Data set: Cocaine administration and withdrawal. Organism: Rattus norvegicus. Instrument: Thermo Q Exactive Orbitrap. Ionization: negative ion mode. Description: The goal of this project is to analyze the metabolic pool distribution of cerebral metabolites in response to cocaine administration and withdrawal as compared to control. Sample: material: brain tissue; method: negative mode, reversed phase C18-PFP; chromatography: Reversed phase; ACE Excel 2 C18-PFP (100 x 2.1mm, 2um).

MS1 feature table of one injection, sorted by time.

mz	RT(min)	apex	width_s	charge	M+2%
510.9	0.65	3.2e4	6	-	-
442.1	0.65	3.2e4	3	-	-
757.1	0.65	3.2e4	2	-	-
525.8	0.65	3.2e4	3	-	-
914.6	0.65	3.1e4	4	-	-
558.0	0.65	3.1e4	3	1	-
666.0	0.65	3.1e4	2	-	-
999.6	0.65	3.0e4	2	-	-
962.9	0.65	3.0e4	2	1	-
201.0	0.65	3.0e4	5	-	-
352.0	0.65	2.9e4	4	-	-
587.9	0.65	2.9e4	4	-	-
982.4	0.65	2.8e4	3	-	-
865.7	0.65	2.8e4	3	-	-
862.9	0.65	2.7e4	4	-	-
726.9	0.65	2.6e4	3	-	-
407.1	0.65	2.6e4	3	-	-
695.9	0.65	2.6e4	2	-	-
513.0	0.65	2.5e4	3	-	-
595.0	0.65	2.5e4	3	-	-
738.6	0.65	2.5e4	5	1	-
755.9	0.65	2.5e4	2	-	-
717.1	0.65	2.4e4	4	-	-
583.1	0.65	2.4e4	3	-	-
512.0	0.65	2.4e4	3	-	-
916.0	0.65	2.4e4	4	-	-
836.8	0.65	2.4e4	4	-	-
907.8	0.65	2.4e4	3	-	-
457.9	0.65	2.3e4	2	-	-
855.7	0.65	2.3e4	2	-	-
786.8	0.65	2.3e4	4	-	-
781.8	0.65	2.3e4	4	1	-
266.2	0.65	2.2e4	2	-	-
598.8	0.65	2.2e4	4	-	-
775.8	0.65	2.2e4	2	-	-
612.8	0.65	2.2e4	3	-	-
904.9	0.65	2.2e4	3	-	-
408.0	0.65	2.2e4	3	-	-
513.8	0.65	2.2e4	3	-	-
837.7	0.65	2.2e4	4	-	-
